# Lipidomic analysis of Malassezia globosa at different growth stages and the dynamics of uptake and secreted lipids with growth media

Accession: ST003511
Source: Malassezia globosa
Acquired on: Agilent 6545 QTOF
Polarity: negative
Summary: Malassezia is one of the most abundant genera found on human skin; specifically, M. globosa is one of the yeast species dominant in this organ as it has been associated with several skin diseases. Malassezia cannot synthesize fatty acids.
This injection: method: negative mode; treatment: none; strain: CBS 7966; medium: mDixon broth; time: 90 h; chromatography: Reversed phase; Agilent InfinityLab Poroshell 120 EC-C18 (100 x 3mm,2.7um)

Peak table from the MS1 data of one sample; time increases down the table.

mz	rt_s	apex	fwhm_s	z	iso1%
558.314	1440	9.1e2	10	-	-
542.321	1441	8.8e2	17	-	-
721.454	1441	8.9e2	29	-	-
309.174	1443	1.0e3	5	-	-
770.623	1443	9.6e2	17	-	-
204.056	1444	1.0e3	4	-	-
335.013	1444	9.6e2	17	-	-
531.318	1445	1.4e3	19	-	-
813.600	1445	1.2e3	2	1	60
274.061	1445	9.5e2	2	-	-
312.173	1445	9.7e2	5	-	-
462.331	1446	8.3e2	7	-	-
769.622	1446	1.7e3	16	-	-
726.647	1446	8.4e2	22	-	-
500.308	1446	8.8e2	6	-	-
754.627	1446	8.7e2	7	-	-
593.131	1446	8.5e2	26	-	-
573.310	1447	1.2e3	9	-	-
462.314	1447	1.0e3	13	-	-
218.928	1447	1.1e3	7	-	-
118.996	1447	8.9e2	11	-	-
490.323	1448	9.8e2	5	-	-
559.316	1448	8.5e2	4	-	-
116.921	1448	9.1e2	3	-	-
490.309	1449	8.4e2	2	-	-
139.007	1449	1.5e3	7	-	-
1824.431	1450	1.8e3	33	1	124
713.577	1450	1.1e3	7	-	-
260.008	1450	9.9e2	7	-	-
1752.425	1450	9.0e2	2	-	-
445.085	1450	9.4e2	7	-	-
1943.451	1450	8.7e2	7	1	124
232.013	1450	1.8e3	14	-	-
277.055	1450	1.6e3	6	-	-
190.004	1450	1.3e3	9	-	-
299.046	1451	1.6e3	3	-	-
203.000	1451	1.5e3	5	-	-
530.468	1451	1.3e3	7	-	-
172.065	1451	1.1e3	7	-	-
1823.429	1451	1.1e3	15	-	-
299.261	1451	9.8e2	2	-	-
405.099	1451	9.3e2	3	-	-
317.107	1451	9.2e2	5	-	-
1675.390	1451	9.1e2	7	1	137
223.044	1451	9.0e2	8	-	-
191.015	1451	1.5e3	4	-	-
216.054	1451	1.5e3	5	-	-
305.104	1451	1.5e3	3	-	-
132.013	1451	1.3e3	4	-	-
404.102	1451	1.0e3	5	-	-
313.182	1451	9.6e2	5	-	-
374.111	1451	9.3e2	5	-	-
264.056	1451	1.7e3	4	-	-
147.009	1451	1.5e3	8	-	-
117.000	1451	1.1e3	7	-	-
1601.372	1451	9.2e2	11	-	-
1680.391	1451	8.4e2	31	-	-
529.318	1451	8.3e2	10	-	-
274.060	1452	1.4e3	6	-	-
220.053	1452	1.2e3	2	-	-
202.002	1452	1.1e3	8	-	-
1829.428	1452	1.1e3	14	1	66
493.339	1452	1.1e3	7	-	-
304.107	1452	1.1e3	3	-	-
247.061	1452	1.1e3	11	-	-
375.109	1452	9.5e2	3	-	-
241.057	1452	9.2e2	8	-	-
246.066	1452	8.7e2	10	-	-
275.057	1452	1.9e3	6	-	-
303.056	1452	1.3e3	4	-	-
288.112	1452	1.0e3	4	-	-
289.110	1452	9.7e2	5	-	-
372.067	1452	1.7e3	5	-	-
161.006	1452	1.2e3	2	-	-
557.352	1452	1.1e3	3	-	-
203.016	1452	1.1e3	16	-	-
390.106	1452	9.1e2	3	-	-
299.202	1452	8.4e2	11	-	-
1177.786	1453	1.2e3	6	-	-
1528.355	1453	1.1e3	31	1	100
103.058	1453	1.1e3	4	-	-
1753.409	1453	1.5e3	26	-	-
169.834	1453	9.1e2	8	-	-
369.302	1453	9.7e2	11	-	-
573.309	1453	8.8e2	3	-	-
206.014	1453	8.5e2	23	-	-
403.268	1454	8.4e2	3	-	-
104.001	1454	9.7e2	14	-	-
218.993	1454	9.4e2	4	-	-
557.349	1454	8.4e2	2	-	-
313.218	1454	1.8e3	2	-	-
241.057	1454	1.5e3	7	-	-
559.315	1454	1.0e3	8	-	-
443.317	1454	8.8e2	6	-	-
165.054	1455	8.5e2	6	-	-
221.155	1455	1.1e3	2	-	-
813.599	1455	9.0e2	7	-	-
545.317	1455	8.3e2	2	-	-
1828.427	1455	1.4e3	11	-	-
309.174	1455	1.0e3	21	-	-
543.316	1456	1.1e3	10	-	-
572.312	1456	9.4e2	10	-	-
488.364	1456	8.4e2	20	-	-
371.263	1456	9.0e2	23	-	-
142.925	1456	9.1e2	17	-	-
399.294	1457	1.3e3	13	-	-
430.307	1457	1.0e3	10	-	-
1173.764	1457	8.6e2	12	-	-
463.323	1457	8.4e2	7	-	-
528.453	1457	1.2e3	10	-	-
146.012	1457	1.0e3	5	-	-
557.369	1457	9.6e2	10	-	-
419.322	1457	8.7e2	22	-	-
1542.355	1458	1.8e3	3	1	105
412.313	1458	1.4e3	9	-	-
490.325	1458	9.4e2	2	-	-
558.316	1458	9.2e2	8	-	-
189.022	1458	8.3e2	9	-	-
473.369	1458	1.0e3	6	-	-
429.304	1459	1.9e3	12	-	-
517.321	1459	1.3e3	11	-	-
312.173	1459	8.9e2	31	-	-
414.311	1459	1.8e3	12	-	-
444.321	1459	1.7e3	6	-	-
769.622	1459	1.6e3	5	-	-
475.313	1459	1.0e3	18	-	-
542.320	1459	9.6e2	8	-	-
118.899	1459	9.3e2	12	-	-
504.303	1459	8.4e2	8	-	-
446.320	1459	1.8e3	13	-	-
531.319	1459	1.3e3	7	-	-
414.327	1459	1.3e3	14	-	-
530.321	1459	1.1e3	13	-	-
754.627	1459	9.6e2	7	-	-
175.874	1460	8.5e2	9	-	-
475.317	1460	8.3e2	8	-	-
502.364	1460	1.5e3	6	-	-
502.322	1460	1.1e3	7	-	-
485.336	1460	9.7e2	4	-	-
490.315	1460	8.6e2	3	-	-
756.627	1460	1.2e3	8	-	-
503.321	1461	1.0e3	14	-	-
471.333	1461	8.8e2	11	-	-
460.331	1461	1.8e3	4	-	-
515.358	1461	1.0e3	4	-	-
136.891	1461	1.3e3	3	-	-
503.304	1461	1.1e3	7	-	-
1965.439	1461	9.2e2	4	1	107
504.297	1461	8.7e2	2	-	-
428.307	1462	1.1e3	11	-	-
236.105	1462	9.7e2	14	-	-
1988.462	1462	8.3e2	3	1	137
559.311	1462	8.7e2	4	-	-
1962.437	1462	8.6e2	4	1	140
486.363	1462	8.4e2	6	-	-
431.301	1463	1.1e3	21	-	-
1752.411	1463	1.6e3	36	-	-
167.038	1463	1.2e3	7	-	-
472.386	1463	9.4e2	9	-	-
1754.407	1463	1.1e3	19	-	-
357.015	1463	1.0e3	7	-	-
239.092	1463	8.8e2	7	-	-
132.014	1464	1.4e3	6	-	-
1749.411	1464	1.2e3	26	1	124
685.545	1464	1.1e3	19	-	-
172.064	1464	1.8e3	6	-	-
276.058	1464	1.4e3	7	-	-
177.000	1464	1.2e3	2	-	-
714.625	1464	1.1e3	10	-	-
1119.955	1464	1.1e3	6	1	91
304.067	1464	1.1e3	3	-	-
405.100	1464	1.0e3	4	-	-
357.985	1464	8.8e2	6	-	-
479.289	1464	8.4e2	3	-	-
104.021	1465	1.9e3	4	-	-
289.109	1465	1.7e3	3	-	-
117.000	1465	1.6e3	3	-	-
174.007	1465	1.4e3	3	-	-
391.102	1465	1.2e3	3	-	-
299.260	1465	1.0e3	6	-	-
313.181	1465	9.0e2	9	-	-
375.107	1465	1.7e3	2	-	-
404.102	1465	1.5e3	4	-	-
403.105	1465	1.1e3	3	-	-
288.112	1465	9.5e2	3	-	-
216.054	1465	1.9e3	3	-	-
567.381	1465	1.9e3	8	-	-
313.218	1465	1.7e3	8	-	-
190.004	1465	1.6e3	5	-	-
203.015	1465	1.4e3	4	-	-
247.060	1465	1.4e3	6	-	-
104.001	1465	1.3e3	7	-	-
146.991	1465	8.9e2	6	-	-
231.047	1465	8.8e2	4	-	-
305.104	1466	1.9e3	4	-	-
317.107	1466	1.5e3	3	-	-
220.053	1466	1.4e3	3	-	-
304.107	1466	1.1e3	4	-	-
374.111	1466	1.1e3	4	-	-
230.051	1466	9.0e2	5	-	-
129.021	1466	1.4e3	9	-	-
163.003	1466	9.3e2	4	-	-
204.017	1466	1.7e3	5	-	-
157.011	1466	1.6e3	4	-	-
239.075	1466	9.8e2	5	-	-
248.961	1467	1.3e3	2	-	-
444.322	1467	1.1e3	14	-	-
161.006	1467	8.9e2	2	-	-
764.602	1467	1.8e3	24	1	35
510.320	1467	1.2e3	13	-	-
731.624	1467	9.2e2	27	-	-
381.233	1468	1.3e3	10	-	-
414.324	1468	1.0e3	2	-	-
175.873	1468	9.6e2	3	-	-
1603.373	1468	1.6e3	33	-	-
294.182	1468	1.1e3	27	-	-
167.038	1468	1.1e3	2	-	-
568.382	1468	9.0e2	4	-	-
1530.364	1468	8.7e2	5	-	-
1027.869	1469	1.2e3	48	-	-
1530.352	1469	1.0e3	12	-	-
543.444	1469	9.5e2	8	-	-
428.308	1469	9.4e2	8	-	-
383.318	1469	8.8e2	16	-	-
1751.412	1469	1.9e3	32	-	-
517.327	1469	9.2e2	2	-	-
530.323	1469	8.5e2	6	-	-
755.625	1469	1.3e3	6	-	-
475.318	1469	9.6e2	4	-	-
235.023	1469	8.3e2	6	-	-
299.046	1470	1.8e3	7	-	-
373.065	1470	1.5e3	6	-	-
257.937	1470	1.2e3	7	-	-
218.929	1470	1.1e3	3	-	-
517.320	1470	1.5e3	5	-	-
443.320	1470	9.5e2	16	-	-
255.234	1470	8.8e2	5	-	-
429.304	1471	1.8e3	6	-	-
471.334	1471	9.3e2	6	-	-
490.319	1471	8.6e2	6	-	-
1602.375	1471	1.5e3	12	-	-
309.172	1471	1.0e3	2	-	-
1829.428	1471	1.0e3	16	-	-
477.237	1471	1.2e3	5	-	-
529.319	1471	8.8e2	16	-	-
500.366	1472	1.9e3	6	-	-
1604.373	1472	1.3e3	14	1	72
559.313	1472	8.9e2	6	-	-
168.835	1472	8.3e2	3	-	-
136.862	1472	1.0e3	9	-	-
1527.353	1472	8.4e2	14	-	-
1455.337	1472	9.9e2	16	1	88
421.228	1472	8.5e2	14	-	-
430.306	1472	8.3e2	9	-	-
425.259	1473	8.3e2	8	-	-
167.038	1473	1.3e3	4	-	-
191.016	1473	1.9e3	7	-	-
1028.871	1473	1.1e3	56	-	-
162.007	1473	9.2e2	21	-	-
175.057	1474	1.0e3	7	-	-
403.105	1474	8.6e2	3	-	-
160.011	1474	8.5e2	3	-	-
128.002	1474	1.9e3	4	-	-
954.665	1474	1.0e3	13	-	-
207.009	1474	8.7e2	6	-	-
263.058	1474	8.3e2	10	-	-
289.109	1474	1.6e3	3	-	-
404.103	1474	1.4e3	4	-	-
102.005	1474	1.4e3	10	-	-
247.062	1474	1.0e3	27	-	-
246.065	1474	9.5e2	4	-	-
198.061	1474	9.4e2	3	-	-
373.115	1474	8.5e2	3	-	-
305.104	1475	1.8e3	3	-	-
104.001	1475	1.7e3	2	-	-
172.065	1475	1.6e3	3	-	-
175.004	1475	1.4e3	8	-	-
1177.786	1475	1.3e3	6	1	36
304.108	1475	1.2e3	5	-	-
163.004	1475	1.2e3	8	-	-
431.034	1475	1.0e3	3	-	-
202.002	1475	9.9e2	4	-	-
608.462	1475	9.4e2	5	-	-
132.997	1475	8.6e2	6	-	-
231.047	1475	8.6e2	6	-	-
156.014	1475	1.4e3	3	-	-
449.295	1475	1.1e3	5	-	-
955.971	1475	9.8e2	11	-	-
405.099	1475	9.3e2	4	-	-
165.001	1476	1.8e3	8	-	-
953.665	1476	1.4e3	14	-	-
709.648	1476	1.2e3	7	-	-
1676.395	1476	1.1e3	10	-	-
288.111	1476	9.7e2	5	-	-
119.052	1476	9.4e2	8	-	-
132.994	1476	8.8e2	2	-	-
1753.411	1476	1.2e3	11	-	-
390.106	1476	1.1e3	7	-	-
445.086	1477	1.1e3	8	-	-
414.328	1477	1.0e3	6	-	-
531.317	1477	8.9e2	3	-	-
357.017	1477	8.7e2	3	-	-
454.292	1478	1.6e3	32	-	-
118.996	1478	9.6e2	13	-	-
517.320	1478	9.2e2	6	-	-
412.312	1478	8.7e2	9	-	-
488.367	1478	8.7e2	4	-	-
114.005	1478	1.8e3	4	-	-
430.273	1478	1.4e3	2	-	-
475.312	1478	1.1e3	5	-	-
485.317	1478	1.1e3	4	-	-
340.205	1478	9.9e2	23	-	-
429.305	1479	1.3e3	5	-	-
189.022	1479	1.2e3	4	-	-
142.925	1479	1.1e3	5	-	-
472.386	1479	1.0e3	3	-	-
503.322	1479	9.4e2	6	-	-
168.836	1479	8.5e2	4	-	-
530.322	1479	8.3e2	5	-	-
460.333	1479	1.3e3	4	-	-
1754.408	1479	9.8e2	8	-	-
171.831	1479	8.5e2	9	-	-
255.234	1479	8.5e2	9	-	-
1121.973	1479	1.5e3	5	1	106
457.321	1479	1.4e3	2	-	-
1823.431	1479	1.0e3	14	-	-
551.255	1479	9.4e2	15	1	44
502.325	1479	8.9e2	4	-	-
1675.393	1479	8.7e2	31	-	-
315.077	1480	1.7e3	17	-	-
163.062	1480	1.0e3	7	-	-
1455.337	1480	9.1e2	9	-	-
374.112	1480	1.2e3	6	-	-
713.576	1480	1.0e3	6	-	-
223.044	1480	1.1e3	5	-	-
132.995	1480	8.3e2	4	-	-
261.005	1481	1.0e3	6	-	-
251.055	1481	8.9e2	3	-	-
216.055	1481	1.8e3	4	-	-
304.107	1481	1.6e3	2	-	-
288.112	1481	1.3e3	4	-	-
317.108	1481	1.3e3	3	-	-
375.106	1481	9.9e2	2	-	-
425.259	1481	9.6e2	11	-	-
177.001	1481	1.2e3	2	-	-
390.105	1481	1.0e3	7	-	-
260.008	1482	1.0e3	2	-	-
444.354	1482	9.5e2	12	-	-
479.288	1482	8.8e2	23	-	-
136.891	1482	8.5e2	5	-	-
173.061	1482	1.8e3	9	-	-
233.046	1482	8.4e2	2	-	-
175.057	1482	8.3e2	17	-	-
112.007	1482	1.7e3	6	-	-
146.991	1482	1.4e3	3	-	-
308.042	1482	9.5e2	11	-	-
449.294	1482	9.5e2	12	-	-
230.051	1482	9.2e2	11	-	-
203.016	1483	9.9e2	7	-	-
236.106	1483	8.7e2	5	-	-
136.862	1483	1.1e3	8	-	-
415.321	1484	1.6e3	5	-	-
461.330	1484	1.2e3	4	-	-
170.833	1484	9.0e2	4	-	-
443.300	1484	8.8e2	22	-	-
413.309	1484	1.4e3	3	-	-
747.618	1484	1.3e3	41	-	-
299.028	1484	9.9e2	4	-	-
242.177	1485	1.6e3	22	-	-
457.317	1485	1.6e3	3	-	-
725.644	1485	1.6e3	27	-	-
489.316	1485	1.4e3	4	-	-
297.154	1485	9.0e2	24	-	-
207.010	1485	9.1e2	5	-	-
206.015	1485	8.8e2	15	-	-
701.586	1486	9.8e2	51	-	-
203.017	1486	1.0e3	2	-	-
384.251	1486	8.6e2	5	-	-
292.055	1486	1.8e3	4	-	-
203.000	1486	1.4e3	8	-	-
261.003	1486	1.1e3	3	-	-
143.055	1486	8.4e2	4	-	-
272.984	1487	1.2e3	3	-	-
309.175	1487	1.0e3	12	-	-
200.059	1487	1.7e3	3	-	-
204.017	1487	1.8e3	5	-	-
263.059	1489	1.0e3	2	-	-
221.154	1489	9.5e2	3	-	-
335.013	1489	1.0e3	2	-	-
735.582	1489	9.4e2	4	-	-
225.026	1489	1.6e3	8	-	-
458.318	1489	1.6e3	3	-	-
370.298	1489	1.2e3	2	-	-
169.834	1489	1.1e3	4	-	-
414.310	1489	8.6e2	3	-	-
413.310	1489	8.4e2	4	-	-
1796.574	1490	1.2e3	2	1	89
231.047	1491	9.4e2	5	-	-
275.057	1491	1.7e3	5	-	-
117.000	1491	1.4e3	3	-	-
